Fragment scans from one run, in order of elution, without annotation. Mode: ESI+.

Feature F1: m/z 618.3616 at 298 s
strong (>30%): 213.1639 237.2302 288.9289 405.3074 424.2018 446.8565 473.3035 486.2984 493.8101 494.8278 500.3059 503.7618 508.9657 512.4874 530.7407 532.7646 533.2654 538.3652 555.8116 556.7974 557.1685 568.3718 571.0891 613.8420 616.3741
medium (5-30%): 498.9002

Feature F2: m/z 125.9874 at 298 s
strong (>30%): 106.9677 122.9536

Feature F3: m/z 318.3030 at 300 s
strong (>30%): 106.0881 132.1025 150.1154 274.2769 318.3007
medium (5-30%): 101.9520 116.9296 133.1066 134.9417 147.0503 149.8339 151.1159 152.1199 152.9536 158.9279 167.9827 174.9405 183.0719 194.9063 211.9482 215.8865 226.1856 231.1300 237.1168 240.8981 242.2502 243.2531 245.8814 252.8709 256.2656 269.9184 272.8959 296.9123 300.2072 307.8867 314.9322

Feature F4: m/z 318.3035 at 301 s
strong (>30%): 132.1026 150.1120 274.2758 296.9119 318.3029
medium (5-30%): 106.0885 114.0942 115.1002 121.1025 125.9307 133.1038 148.0985 166.9320 170.9674 194.9091 212.9195 213.9317 214.8992 220.9483 235.9139 238.8976 239.9353 242.9256 243.2556 244.8744 256.2650 258.9153 260.9200 261.0633 269.9289 272.2620 274.3084 274.9218 278.9078 286.1784 303.2355

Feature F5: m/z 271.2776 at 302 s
strong (>30%): 183.1716 240.2358
medium (5-30%): 95.0890 97.9934 100.9917 109.1025 112.9229 114.9175 121.0871 132.9264 133.0687 140.9203 140.9558 145.0180 162.9295 164.9247 170.9414 181.9185 182.9400 184.1858 194.9035 199.9284 204.8805 204.9460 215.8865 215.9274 220.9128 221.9316 222.8873 222.9467 224.0029 231.9423 241.2473 246.9092 253.0766 255.1101

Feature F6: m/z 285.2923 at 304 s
strong (>30%): 183.1748 240.2343
medium (5-30%): 109.0991 110.1109 123.1280 147.1154 161.9960 174.9010 177.9542 182.9185 198.9076 203.8960 204.9346 207.9370 215.8923 216.9246 222.8903 225.9103 226.9495 229.9486 234.9550 239.9320 240.0228 240.2684 241.2401 242.9160 244.9231 246.9186 251.9097 252.9373 260.9360 261.9216 264.9072 269.9223 270.9238 271.9304

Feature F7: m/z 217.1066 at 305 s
strong (>30%): 115.9696 128.9254 128.9706 130.9650 132.9356 136.9393 147.9325 151.9289 155.9240 158.9304 162.9193 172.0308 174.9326 174.9799 175.9686 176.9812 177.0103 180.9936 181.9894 182.9346 186.9320 191.9474 198.9166 199.9998 200.9427 201.9455 201.9681 206.9367 212.9199 217.1092
medium (5-30%): 176.1587

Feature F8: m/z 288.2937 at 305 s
strong (>30%): 102.0907 120.1043 214.2537 272.9487 288.2924
medium (5-30%): 110.0713 116.9318 140.1394 163.0184 168.9260 176.9009 178.9219 190.9726 192.9607 196.9287 201.1149 202.9139 202.9536 206.9052 211.9221 212.2351 212.9373 215.2595 216.2580 228.8965 237.9265 238.9007 240.2499 241.2380 241.9309 242.9256 249.1565 253.9258 263.9104 264.9201 270.9533

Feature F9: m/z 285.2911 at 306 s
strong (>30%): 99.9862 109.1035 120.1047 134.9787 139.0507 152.9585 161.9555 180.9214 183.1743 186.9375 194.9147 198.9142 207.0311 210.8977 212.9297 214.2567 215.8878 222.9289 224.8944 227.9219 234.8986 234.9520 240.2335 244.0871 244.9305 245.8845 250.9535 255.1006 256.2462 258.9645 260.9216 261.9323 263.9008 264.9234 269.9223
medium (5-30%): 270.9271

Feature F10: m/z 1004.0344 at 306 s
strong (>30%): 943.9922 945.0127
medium (5-30%): 135.0042 218.1381 341.1390 677.6824 714.7052 723.1899 736.3618 780.6279 852.6748 866.8668 869.6876 892.3770 896.6686 901.7651 904.9653 944.2379 946.0184 949.3758
weak (<5%): 867.0192

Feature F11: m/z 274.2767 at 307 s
strong (>30%): 107.0912 134.9453 152.9487 158.9264 160.9111 168.9256 177.9276 186.9075 189.9425 192.0412 194.9119 194.9452 198.9251 198.9559 199.1160 203.9102 204.9147 206.8937 212.9141 213.2395 222.9348 228.9356 230.9354 234.9530 240.9198 256.2749 257.2747 261.9097 269.9289
medium (5-30%): 116.9309 130.9376 222.8843 223.9299 230.2474 239.9353 248.9461

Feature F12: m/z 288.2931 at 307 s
strong (>30%): 102.0947 106.0863 110.0713 117.8871 117.9973 120.1036 152.9487 153.9545 170.9310 174.0860 184.1831 188.9155 195.9190 201.0754 214.2491 214.2724 215.2553 216.9372 223.9046 224.8962 226.9105 228.9266 230.9334 238.9468 240.9321 242.9210 244.9461 245.8908 256.8870 260.1413 264.2500 269.9223 270.9533 278.9458 281.1239 288.2961

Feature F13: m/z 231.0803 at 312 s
strong (>30%): 101.9821 115.9803 119.0460 121.0674 124.9744 126.0335 128.9883 133.0366 142.0258 142.9238 149.0432 153.0496 158.9304 160.9284 168.9288 170.9700 171.9290 174.9642 175.9818 182.9373 183.9400 185.9130 189.9948 191.9404 197.9774 200.9456 202.9876 203.9159 209.9508 212.9215 212.9489 213.0826 213.9171 214.0452 214.9428 223.0180

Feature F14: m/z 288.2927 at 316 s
strong (>30%): 105.0701 106.0857 203.9699 288.2951
medium (5-30%): 98.9758 104.0729 107.0851 120.9251 129.1063 133.0503 150.0995 152.9487 167.0040 178.9325 180.9106 187.9374 198.9756 199.9115 209.0894 212.9199 218.8647 221.9108 224.9215 230.8880 231.9325 237.9296 239.9415 240.9167 244.9211 246.1155 248.9446 256.9667 262.9317 263.9293 264.9299 281.1439

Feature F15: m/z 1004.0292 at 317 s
strong (>30%): 136.0769 291.1659 832.6284 859.6453 944.0032 945.0159
medium (5-30%): 447.2057 449.2577 723.3290 777.1786 790.6353 835.4446 851.6523 853.6165 853.6863 863.9453 874.6952 879.1861 880.1423 902.6439 905.7079 907.8054 910.5659 919.6627 944.1156 945.1432 945.9938 948.6707 950.5535 958.2881 988.6514
weak (<5%): 571.0938

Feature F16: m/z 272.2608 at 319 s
strong (>30%): 97.9928 122.9514 130.9968 134.9417 139.0718 140.9203 143.1070 152.9339 158.9279 164.9477 165.9794 174.9115 174.9694 182.9354 183.0342 184.8941 186.9347 187.9292 191.9585 192.0109 192.9109 194.9136 202.1577 209.9537 214.9226 234.2296 236.2564 238.9129 254.8591 255.2596 258.9101 260.9186 268.8999 269.9256
medium (5-30%): 170.9310 262.7252

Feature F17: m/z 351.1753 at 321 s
strong (>30%): 127.0374 271.9304 276.9484 302.9029 308.1405 317.8665 320.9218 330.1499 330.9257 336.8920
medium (5-30%): 128.0456 176.0868 179.0603 182.1011 196.1029 198.1455 235.1259 248.9775 250.9377 261.9061 265.1113 274.1225 277.8499 283.2535 284.8635 287.1253 294.9084 301.9132 307.9496 310.9191 312.8992 320.0026 320.8838 321.3818 344.1599 346.1585

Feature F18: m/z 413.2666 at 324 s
strong (>30%): 119.0863 370.8817
medium (5-30%): 107.0868 120.0950 135.0827 162.9422 163.0210 171.0038 228.9778 239.1191 256.8848 264.2306 274.8999 279.8972 292.9059 310.9164 313.0310 314.8541 316.8539 317.8594 318.2285 318.8476 321.8887 329.8968 330.8461 332.8714 334.8652 335.8553 347.8581 350.8745 352.8732 368.8852 383.2078 384.8809 386.8591 387.8462

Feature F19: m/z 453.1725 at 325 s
strong (>30%): 189.9728 199.0739 221.1496 221.9256 229.1284 256.1347 268.8705 272.8797 274.8954 292.9059 310.8833 310.9078 311.8736 314.8859 318.8892 320.1201 331.2212 332.8748 342.2463 353.8562 358.2047 358.8793 360.1736 370.8902 373.8569 382.8144 386.9178 387.9324 388.9130 398.8346 411.2872 415.8526 428.8545 438.1945 446.8607 453.1739

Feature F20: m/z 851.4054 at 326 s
strong (>30%): 437.1957 438.2056
medium (5-30%): 184.0777 186.0759 215.1385 439.2061 439.7707 439.9210 440.0086 440.2257 442.2240 475.8398 501.2590 511.2221 522.8112 541.3246 595.7772 620.6307 634.0244 634.9067 644.0184 667.0363 676.7761 681.0750 693.6758 704.7006 713.7638 716.8083 738.6696 739.6598 744.7781 754.7014 765.4995 788.6779 808.0216 808.6837

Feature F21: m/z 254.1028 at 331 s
strong (>30%): 118.9210 136.9311 147.1170 154.9411 212.9625 230.9315 234.9546 236.9493 236.9881
medium (5-30%): 109.0755 120.9361 133.9748 140.9240 143.9988 170.9336 172.9587 176.9469 181.9346 184.9807 191.9502 194.9156 196.8840 199.0739 200.9267 203.9129 204.9142 206.9767 216.0854 216.9319 218.9324 218.9648 230.9780 231.0423 232.9368 242.9536

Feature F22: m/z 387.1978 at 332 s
strong (>30%): 175.0174
medium (5-30%): 101.0602 129.0791 134.9440 176.0189 177.0222 186.9184 193.0243 219.0326 226.9225 227.0455 231.0807 232.0771 233.0827 233.9525 268.2964 275.0699 276.0729 289.9481 290.8977 294.9169 299.8866 306.0526 312.8796 313.3691 327.8792 329.8968 330.9184 330.9423 331.1326 332.1371 332.8603 344.3592 350.8807 371.1681 375.8837

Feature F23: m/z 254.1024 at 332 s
strong (>30%): 97.9921 118.9179 121.0346 130.9376 132.0948 133.9679 136.9308 140.9221 147.1227 152.9481 154.9439 165.9717 170.9648 191.9309 194.9104 194.9508 201.9427 203.9472 207.0856 212.0148 212.9228 218.9447 221.9244 222.9319 223.0329 223.9446 224.9809 230.9750 233.0644 234.9441 235.9323 240.9476 248.9398 248.9850 250.9346 252.1688

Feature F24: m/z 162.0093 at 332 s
strong (>30%): 97.9587 104.0140 105.0681 115.9675 116.9361 120.0775 120.9405 121.0280 133.9794 134.0969 135.1068 136.9769 138.9545 140.9590 142.9904 149.1234 154.9563 156.9670
medium (5-30%): 111.1177 117.1341 118.9331 134.9440 138.9944 145.0708 146.0841 156.9969
weak (<5%): 75.9518

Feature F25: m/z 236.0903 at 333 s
strong (>30%): 91.0528 95.0846 98.9738 99.9106 107.0891 108.0614 110.9772 112.8806 117.9973 126.0938 133.0641 134.9440 142.0211 150.9534 151.9363 154.9364 164.9272 170.0085 180.9160 183.9158 183.9508 191.9502 196.0109 196.9525 197.0405 198.9251 200.9310 209.9277 209.9479 213.9142 216.9463 217.9324 218.9248 222.9556 230.9636 233.9342

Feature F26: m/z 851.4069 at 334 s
strong (>30%): 437.1944 438.2001
medium (5-30%): 245.1236 314.8965 368.0421 432.8947 437.7239 437.9779 439.1902 439.6997 474.1958 597.1284 603.2180 608.2828 674.1691 675.0013 676.7605 685.1373 698.5433 704.6848 727.7033 728.7667 807.9958
weak (<5%): 190.0469 194.9869 430.8846 432.2201 437.7697 437.8155 439.3034 440.7395 441.4584 451.8346 690.7697 698.7643 748.6829

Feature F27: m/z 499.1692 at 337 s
strong (>30%): 98.9760 124.9928 143.0040 161.0122 185.0144 203.0262 233.0504 251.0628 265.0801 277.0799 319.0821 365.0967 437.2021 438.1971 453.1620 471.1736 473.1722 499.1618
medium (5-30%): 144.0143 161.1106 189.0030 221.0475 229.0531 231.0199 232.0325 235.0694 259.0620 263.1092 307.0923 323.0788 440.2174 454.1618 455.1658 472.1792 481.9326 489.1871

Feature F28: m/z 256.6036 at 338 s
strong (>30%): 107.0853 122.0175 126.9647 135.0811 169.0502 191.9474 198.9168 218.9370 234.9441 236.9501
medium (5-30%): 121.0236 123.0927 126.9490 129.0271 136.0816 140.0499 147.0623 149.0359 152.1154 157.0368 158.9263 158.9982 166.9191 167.0683 167.9002 176.0267 182.9373 186.8994 195.9134 212.9295 213.9259 216.9330 216.9551 217.9363 224.9123 251.0513

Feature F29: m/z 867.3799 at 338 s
strong (>30%): 453.1729
medium (5-30%): 136.0769 361.1487 384.2682 437.1913 438.2112 449.8696 453.8609 454.1753 455.1746 456.9636 553.8615 668.3528 684.8561 706.6514 709.7126 723.7252 735.6868 747.7194 750.7209 756.6819 760.4531 772.6690 775.6370 787.4488 812.4516 822.2665
weak (<5%): 451.9319 452.8552 623.8327 630.8463 717.6984 750.5246 750.7864 784.7314 802.6843

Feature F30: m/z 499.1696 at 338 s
strong (>30%): 98.9770 107.9683 110.9730 119.0872 124.9876 135.0800 158.9982 185.0140 215.0460 221.0460 231.0261 233.1161 235.0760 249.0277 251.0656 259.0652 263.1674 269.0402 277.0821 278.0768 287.8710 293.0844 314.9070 322.8391 336.1581 344.1045 358.8529 367.3666 390.8582 424.3288 437.1982 438.2009 439.1987 440.8314 448.3302 490.1153

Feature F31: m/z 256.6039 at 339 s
strong (>30%): 95.0865 98.9780 107.0860 109.1004 110.9811 116.9856 128.0208 133.0641 134.0347 135.0818 143.9988 156.0482 158.9273 169.0533 173.0110 173.9337 176.9327 185.0213 191.0689 194.9091 198.9211 200.9202 204.9134 216.9258 216.9486 218.0140 218.9370 221.9316 231.9292 234.9401 236.9445 237.9419 239.9477 247.0280 254.1479 254.9635

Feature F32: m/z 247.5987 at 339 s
strong (>30%): 107.0865 135.0809
medium (5-30%): 87.0193 91.0556 98.9759 105.0681 106.0865 107.0562 110.9767 111.0201 114.0336 123.0362 124.9951 134.0393 135.1082 136.0843 139.9628 140.9855 141.0458 142.0358 154.0558 156.0060 156.0448 159.0016 159.0810 163.0591 169.0520 172.0647 185.0175 195.9274 204.9175 209.9508 213.9404 224.9242 227.0664 234.8056

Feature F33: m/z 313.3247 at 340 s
strong (>30%): 102.8845 103.1229 105.0701 127.0095 160.9364 174.9668 227.8859 242.9232 248.9084 268.2645 269.2689 289.8362
medium (5-30%): 98.9778 104.9926 107.0851 135.0573 140.0358 143.0380 146.9224 158.9957 174.9013 184.0237 198.9391 209.0549 224.9212 225.8893 228.9330 233.9312 250.9513 258.8996 266.9193 269.9260 274.9251 278.8959 280.8970 281.9186

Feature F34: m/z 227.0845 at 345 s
strong (>30%): 97.9922 98.9600 98.9753 101.9477 103.9532 105.0253 107.0889 135.0778 136.9932 140.9556 143.9962 168.9379 169.0523 171.0507 173.0110 173.9390 182.9439 184.9730 185.0051 186.9677 191.9472 197.1019 200.9452 202.9281
medium (5-30%): 93.0693 100.9568 113.9637 131.0060 134.9348 157.9884 158.9555 166.9628 168.9570 183.1339 190.9258 201.9525

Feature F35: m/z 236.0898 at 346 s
strong (>30%): 98.9767 100.9897 107.0882 108.0883 109.1004 110.9772 124.9909 126.9759 134.9440 135.0828 147.0406 148.0027 152.9536 156.0458 158.9963 166.9834 168.9747 179.0018 185.0023 186.9647 191.0991 191.1707 191.9360 192.9690 198.9194 199.9453 200.9216 201.9499 213.0709 216.9463 218.9397 229.9908 231.0302 232.9460 232.9703 234.1047

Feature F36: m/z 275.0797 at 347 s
strong (>30%): 96.0223 107.0849 119.0852 122.0373 123.0352 133.0412 134.9434 135.0818 136.0862 139.0343 147.0396 156.0458 160.0449 169.0526 170.0604 180.9504 185.0164 194.9439 200.1086 209.0290 222.9378 230.9347 234.9548 250.9411 254.9576 260.9161
medium (5-30%): 110.9774 170.9778 178.0551 197.9942 198.9383 230.0028 233.0300 237.0187 248.9743 271.0122

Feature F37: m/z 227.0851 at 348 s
strong (>30%): 87.0174 105.9410 107.0860 108.0870 110.9763 121.9933 124.9873 128.9854 134.0646 135.0819 142.9595 155.9264 156.0060 162.0112 165.9948 181.9454 182.9346 193.9489
medium (5-30%): 97.9913 98.9778 101.9540 105.0742 114.9648 119.9706 132.0422 144.0132 155.0009 163.9294 166.9468 175.0431 177.0106 184.9631 191.9419 199.9931 206.9366 209.9551

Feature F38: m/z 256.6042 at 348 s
strong (>30%): 107.0865 124.9896 135.0810 156.0464 185.0165 200.9202 220.8784
medium (5-30%): 91.0585 105.0711 119.0841 124.0351 131.0515 132.0353 133.0423 134.0278 136.1094 142.0448 152.9487 154.0385 154.0558 160.1244 170.0241 173.0110 177.0288 183.0016 192.8824 200.0044 216.9297 221.9879 227.0664 230.9183 231.9355 234.9415 238.8862 240.9290 245.0676

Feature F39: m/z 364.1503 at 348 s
strong (>30%): 136.9230 154.9324
medium (5-30%): 107.0892 116.0017 135.0851 155.9281 170.9674 172.9435 173.0372 174.9589 177.0871 181.1115 190.9561 190.9754 193.1128 203.9187 225.1601 229.0410 252.9184 262.8640 282.8751 284.8803 284.9677 285.8788 288.9999 305.1133 310.9254 316.8914 320.8932 321.1535 322.9607 330.3850 338.2266 343.1379 359.2677 362.2444

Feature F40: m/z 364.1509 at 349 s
strong (>30%): 136.9229 154.9338 172.9440 322.8999 341.1369
medium (5-30%): 115.9992 135.0805 137.9242 155.1917 161.9656 169.0161 174.9668 186.0080 186.9238 188.9209 189.0413 190.9519 192.9718 195.0480 222.9467 225.1541 232.9277 243.1676 243.8664 253.9480 256.8933 274.8954 292.9034 302.8821 306.2233 310.8412 319.9207 320.9095 321.9137 326.8710 330.3886

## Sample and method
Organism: Homo sapiens
MS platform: maXis
Preparation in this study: Sputum extracted sequentially with ethyl acetate then methanol, dried and redissolved in methanol. Bruker maXis qTOF, water/acetonitrile gradient with 0.1% formic acid, 840 s run, positive ion data-dependent MS/MS.
Material: sputum
Extract: ethyl acetate then methanol
Method: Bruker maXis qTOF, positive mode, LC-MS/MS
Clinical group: cystic fibrosis
Data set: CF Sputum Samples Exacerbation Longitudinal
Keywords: cystic fibrosis, sputum
